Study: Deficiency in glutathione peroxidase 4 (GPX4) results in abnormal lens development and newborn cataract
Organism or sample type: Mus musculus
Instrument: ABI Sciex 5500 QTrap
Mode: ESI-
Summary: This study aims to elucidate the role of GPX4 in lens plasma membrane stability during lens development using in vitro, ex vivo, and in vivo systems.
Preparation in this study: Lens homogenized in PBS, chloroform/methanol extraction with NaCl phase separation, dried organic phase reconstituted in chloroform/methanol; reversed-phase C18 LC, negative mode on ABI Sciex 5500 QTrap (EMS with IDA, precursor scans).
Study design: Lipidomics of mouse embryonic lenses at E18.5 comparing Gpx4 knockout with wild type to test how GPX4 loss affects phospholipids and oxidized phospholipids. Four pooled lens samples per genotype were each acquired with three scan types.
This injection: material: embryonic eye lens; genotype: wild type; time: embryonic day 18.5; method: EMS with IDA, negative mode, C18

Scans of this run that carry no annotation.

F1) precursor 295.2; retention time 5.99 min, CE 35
[142.4, 18] | [150.4, 13] | [152.5, 12] | [161.5, 11] | [162.7, 24] | [168.0, 12] | [170.4, 10] | [182.4, 12] | [186.4, 14] | [190.3, 24] | [193.1, 14] | [206.4, 30] | [226.3, 36] | [228.3, 17] | [230.6, 33] | [231.1, 8] | [232.9, 6] | [234.3, 27] | [246.7, 27] | [250.4, 19] | [254.2, 100] | [266.3, 14] | [266.9, 6] | [274.3, 48] | [276.0, 20] | [295.0, 31]

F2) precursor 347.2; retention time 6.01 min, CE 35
[198.2, 19] | [202.4, 8] | [214.3, 8] | [216.5, 6] | [222.4, 8] | [234.6, 10] | [240.5, 12] | [242.3, 17] | [246.4, 7] | [248.4, 6] | [258.5, 6] | [262.4, 15] | [266.5, 22] | [286.4, 8] | [298.5, 11] | [300.6, 100] | [302.3, 20] | [306.4, 66] | [318.5, 7] | [326.5, 64] | [327.7, 7] | [328.3, 6]

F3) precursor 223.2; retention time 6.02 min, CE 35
[111.9, 5] | [116.4, 78] | [132.2, 37] | [134.4, 6] | [136.4, 5] | [138.4, 9] | [154.5, 7] | [155.5, 34] | [158.2, 19] | [158.9, 33] | [162.4, 17] | [174.4, 23] | [176.2, 17] | [178.2, 8] | [182.2, 27] | [182.7, 10] | [184.6, 11] | [194.4, 49] | [202.3, 100]

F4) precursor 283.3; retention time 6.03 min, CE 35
[132.3, 38] | [134.3, 40] | [138.2, 87] | [153.8, 32] | [158.5, 43] | [170.2, 26] | [174.5, 60] | [176.2, 11] | [178.3, 64] | [180.3, 47] | [194.2, 6] | [198.5, 43] | [213.3, 9] | [214.2, 64] | [218.4, 83] | [222.5, 64] | [232.8, 32] | [236.1, 9] | [238.6, 51] | [242.5, 60] | [254.4, 100] | [262.6, 81] | [263.1, 11] | [264.0, 26] | [283.5, 100]

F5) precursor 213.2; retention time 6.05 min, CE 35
[100.2, 11] | [110.3, 5] | [124.9, 6] | [144.1, 9] | [148.3, 7] | [152.4, 14] | [155.3, 6] | [164.4, 23] | [168.3, 29] | [172.2, 22] | [174.6, 9] | [185.3, 10] | [192.4, 80] | [197.4, 100] | [213.5, 48]

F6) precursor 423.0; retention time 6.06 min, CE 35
[213.5, 10] | [238.6, 9] | [242.0, 9] | [250.2, 9] | [252.1, 10] | [256.3, 10] | [258.1, 15] | [278.3, 51] | [297.6, 22] | [298.4, 74] | [300.6, 9] | [302.6, 15] | [314.5, 25] | [316.6, 18] | [318.3, 83] | [322.4, 46] | [334.5, 9] | [336.5, 11] | [338.4, 17] | [342.4, 47] | [352.4, 12] | [354.3, 21] | [362.4, 55] | [374.5, 10] | [382.4, 100] | [402.3, 70] | [403.3, 22] | [404.4, 19]

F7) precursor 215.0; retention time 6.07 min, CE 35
[130.3, 6] | [152.4, 7] | [154.3, 24] | [155.4, 19] | [156.4, 100] | [157.3, 25] | [194.3, 20]

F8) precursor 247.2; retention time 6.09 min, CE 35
[118.3, 8] | [130.4, 6] | [138.3, 9] | [140.5, 9] | [162.2, 5] | [178.4, 20] | [179.2, 4] | [180.3, 13] | [184.6, 6] | [186.3, 8] | [198.2, 16] | [198.6, 12] | [200.5, 100] | [202.3, 12] | [206.4, 27] | [218.3, 5] | [226.4, 61] | [228.6, 10] | [247.5, 6]

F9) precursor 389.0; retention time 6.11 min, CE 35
[150.1, 9] | [192.5, 10] | [204.3, 15] | [216.5, 11] | [220.5, 9] | [244.3, 26] | [246.4, 11] | [264.4, 8] | [280.2, 9] | [282.4, 10] | [284.5, 19] | [288.4, 14] | [292.3, 5] | [300.5, 26] | [302.3, 5] | [304.3, 48] | [308.6, 51] | [318.5, 16] | [320.3, 6] | [322.7, 25] | [328.4, 100] | [330.5, 8] | [340.4, 10] | [344.7, 11] | [348.4, 74] | [352.3, 11] | [368.4, 97] | [370.7, 10]

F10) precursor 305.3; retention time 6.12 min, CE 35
[116.2, 16] | [132.0, 14] | [154.3, 37] | [176.5, 21] | [182.3, 13] | [188.5, 20] | [192.1, 14] | [192.5, 30] | [196.4, 20] | [198.5, 32] | [200.7, 34] | [202.3, 20] | [216.3, 32] | [220.3, 44] | [236.4, 39] | [240.3, 41] | [244.1, 23] | [244.5, 27] | [258.2, 14] | [260.7, 5] | [264.3, 100] | [264.9, 14] | [284.4, 44] | [286.2, 10] | [305.1, 76]

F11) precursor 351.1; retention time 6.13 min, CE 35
[116.2, 12] | [132.4, 9] | [178.2, 6] | [198.3, 18] | [202.2, 16] | [204.7, 9] | [206.3, 14] | [218.8, 9] | [222.4, 8] | [226.3, 22] | [229.8, 12] | [241.9, 8] | [244.0, 6] | [246.4, 61] | [248.3, 9] | [250.2, 15] | [254.1, 4] | [262.2, 11] | [264.4, 7] | [270.3, 7] | [283.7, 10] | [286.3, 5] | [290.4, 14] | [306.4, 7] | [310.5, 96] | [312.6, 11] | [322.6, 7] | [330.5, 100]

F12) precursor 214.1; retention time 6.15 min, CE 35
[155.4, 100]

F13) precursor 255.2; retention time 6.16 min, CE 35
[104.3, 7] | [116.2, 5] | [118.4, 5] | [136.1, 11] | [142.3, 18] | [152.4, 13] | [164.5, 11] | [170.3, 100] | [186.4, 9] | [190.4, 25] | [194.3, 17] | [204.5, 6] | [210.4, 25] | [214.3, 44] | [234.4, 33] | [236.5, 12]

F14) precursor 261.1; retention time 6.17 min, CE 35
[154.4, 29] | [156.4, 7] | [196.5, 5] | [213.5, 7] | [214.5, 100] | [220.4, 7] | [240.4, 23]

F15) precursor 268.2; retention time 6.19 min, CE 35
[141.3, 24] | [155.4, 26] | [165.2, 10] | [171.3, 100] | [172.4, 31] | [183.3, 95] | [184.3, 40] | [187.1, 57] | [199.1, 38] | [200.7, 45] | [205.5, 28] | [211.6, 31] | [217.7, 36] | [223.4, 98] | [232.2, 14] | [247.2, 10] | [268.5, 41]

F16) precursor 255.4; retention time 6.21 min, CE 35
[139.9, 33] | [142.4, 41] | [150.3, 100] | [152.2, 22] | [164.3, 24] | [166.2, 17] | [170.2, 89] | [184.5, 7] | [190.4, 52] | [191.2, 22] | [194.1, 17] | [194.5, 11] | [206.7, 28] | [211.2, 15] | [214.4, 43] | [215.3, 11] | [218.0, 7] | [234.0, 20] | [234.8, 98] | [255.2, 85] | [255.6, 9]

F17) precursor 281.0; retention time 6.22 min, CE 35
[128.1, 8] | [132.3, 10] | [150.5, 5] | [156.1, 5] | [176.3, 20] | [177.1, 14] | [180.4, 17] | [196.3, 38] | [206.8, 5] | [210.3, 6] | [216.1, 7] | [216.6, 11] | [220.3, 28] | [232.5, 19] | [234.4, 15] | [236.7, 5] | [240.3, 56] | [252.5, 16] | [260.3, 100] | [262.6, 38]

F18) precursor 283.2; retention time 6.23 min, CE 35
[130.3, 12] | [136.4, 23] | [138.3, 13] | [158.0, 9] | [166.1, 11] | [170.4, 13] | [174.9, 15] | [178.3, 17] | [194.4, 37] | [198.4, 27] | [199.2, 25] | [202.3, 11] | [210.4, 13] | [214.4, 38] | [216.2, 19] | [218.4, 13] | [222.3, 64] | [234.7, 16] | [239.8, 17] | [242.3, 94] | [254.1, 11] | [262.4, 100] | [263.2, 9] | [264.4, 19]

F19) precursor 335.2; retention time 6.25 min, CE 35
[134.1, 9] | [166.2, 10] | [170.4, 13] | [178.5, 10] | [180.4, 7] | [182.3, 28] | [186.5, 27] | [198.6, 13] | [202.1, 7] | [204.4, 7] | [206.6, 15] | [210.3, 48] | [226.2, 7] | [228.5, 9] | [230.5, 100] | [234.2, 21] | [238.3, 7] | [246.3, 17] | [270.2, 18] | [274.1, 6] | [274.5, 40] | [288.3, 15] | [294.0, 5] | [294.4, 42] | [306.4, 31] | [314.4, 87] | [316.6, 22] | [317.2, 11]

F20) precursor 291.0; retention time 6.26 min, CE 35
[142.1, 6] | [156.9, 5] | [166.4, 15] | [186.2, 100] | [202.4, 8] | [206.4, 15] | [208.5, 9] | [222.0, 13] | [230.5, 10] | [244.5, 4] | [250.5, 15] | [270.4, 19] | [272.3, 7]

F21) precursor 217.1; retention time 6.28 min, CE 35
[112.3, 50] | [132.4, 59] | [148.4, 21] | [152.3, 83] | [153.0, 4] | [153.9, 11] | [154.7, 10] | [156.4, 70] | [156.7, 8] | [159.9, 11] | [166.9, 4] | [168.7, 8] | [169.1, 39] | [170.3, 38] | [172.9, 38] | [176.2, 9] | [196.4, 100] | [198.0, 11] | [217.4, 13]

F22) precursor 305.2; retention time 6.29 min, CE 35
[112.0, 12] | [130.2, 16] | [154.2, 47] | [160.4, 22] | [166.2, 10] | [170.2, 13] | [178.4, 26] | [180.4, 58] | [181.1, 6] | [192.6, 23] | [198.4, 52] | [199.1, 9] | [200.3, 23] | [202.2, 7] | [204.2, 7] | [216.5, 47] | [218.4, 17] | [220.3, 99] | [224.1, 14] | [224.7, 32] | [240.3, 28] | [244.3, 93] | [254.4, 19] | [258.2, 7] | [264.4, 100] | [284.4, 85] | [285.0, 8] | [305.3, 15]

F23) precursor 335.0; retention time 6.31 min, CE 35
[130.2, 9] | [166.4, 8] | [178.2, 8] | [182.3, 8] | [190.1, 5] | [198.3, 9] | [202.5, 8] | [210.4, 32] | [214.4, 9] | [226.5, 10] | [228.5, 9] | [230.6, 22] | [232.2, 6] | [254.5, 26] | [266.5, 8] | [270.2, 13] | [274.1, 32] | [290.4, 10] | [294.4, 45] | [306.5, 13] | [314.5, 100] | [316.6, 15]

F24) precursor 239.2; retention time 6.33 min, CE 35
[102.4, 8] | [132.5, 21] | [134.3, 23] | [150.2, 12] | [154.3, 99] | [166.4, 18] | [170.3, 43] | [174.3, 21] | [178.4, 45] | [182.6, 8] | [190.4, 33] | [194.5, 100] | [196.1, 9] | [198.4, 77] | [206.2, 5] | [218.2, 79] | [222.6, 20] | [239.4, 14]

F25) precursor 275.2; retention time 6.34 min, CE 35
[116.7, 6] | [160.3, 10] | [170.4, 17] | [180.2, 18] | [188.3, 36] | [190.5, 8] | [194.2, 5] | [198.9, 7] | [206.1, 12] | [210.5, 10] | [214.3, 27] | [215.9, 7] | [230.4, 40] | [232.2, 48] | [232.6, 5] | [234.0, 65] | [234.8, 24] | [254.4, 100] | [256.5, 18]

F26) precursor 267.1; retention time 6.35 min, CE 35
[118.1, 7] | [124.4, 17] | [130.4, 8] | [152.3, 14] | [153.1, 14] | [154.3, 14] | [158.6, 16] | [162.5, 11] | [178.6, 11] | [182.4, 49] | [183.2, 19] | [198.4, 30] | [202.1, 17] | [206.5, 48] | [207.1, 6] | [216.2, 22] | [222.4, 12] | [223.4, 16] | [226.3, 64] | [238.6, 16] | [246.5, 100] | [267.4, 9]

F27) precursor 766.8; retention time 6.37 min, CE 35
[322.9, 38] | [342.4, 31] | [364.4, 33] | [378.5, 56] | [380.3, 33] | [398.2, 46] | [409.5, 77] | [430.0, 31] | [442.5, 77] | [472.4, 79] | [476.5, 51] | [480.7, 31] | [482.5, 41] | [489.2, 77] | [500.6, 46] | [540.5, 44] | [580.8, 69] | [582.5, 36] | [586.6, 31] | [596.7, 46] | [598.5, 31] | [626.5, 44] | [662.5, 36] | [666.6, 92] | [686.9, 100] | [726.6, 38] | [746.7, 77] | [748.9, 46]

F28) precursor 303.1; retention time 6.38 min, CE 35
[154.3, 12] | [176.4, 6] | [178.4, 19] | [196.3, 38] | [204.5, 45] | [217.6, 4] | [218.1, 5] | [220.4, 4] | [222.3, 5] | [236.7, 4] | [238.3, 31] | [242.4, 16] | [256.2, 5] | [258.6, 100] | [259.3, 11] | [266.6, 8] | [282.2, 21] | [284.7, 8] | [300.8, 6]

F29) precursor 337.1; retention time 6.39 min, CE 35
[116.4, 5] | [118.2, 7] | [122.5, 8] | [186.4, 8] | [204.3, 12] | [212.4, 18] | [224.4, 18] | [228.3, 6] | [232.3, 27] | [236.3, 9] | [252.4, 10] | [256.5, 5] | [266.4, 6] | [274.2, 6] | [276.5, 20] | [296.4, 14] | [298.3, 4] | [316.4, 100]

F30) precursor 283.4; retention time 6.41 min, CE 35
[112.1, 12] | [116.4, 15] | [132.4, 21] | [152.6, 24] | [158.6, 13] | [170.2, 10] | [174.4, 9] | [177.2, 19] | [178.2, 13] | [198.4, 22] | [199.2, 5] | [203.3, 9] | [215.8, 12] | [216.3, 12] | [217.2, 7] | [218.0, 4] | [222.5, 18] | [223.4, 15] | [233.2, 4] | [235.3, 4] | [238.3, 6] | [238.9, 7] | [239.9, 19] | [242.2, 8] | [262.4, 19] | [263.4, 54] | [264.5, 21] | [283.4, 100]
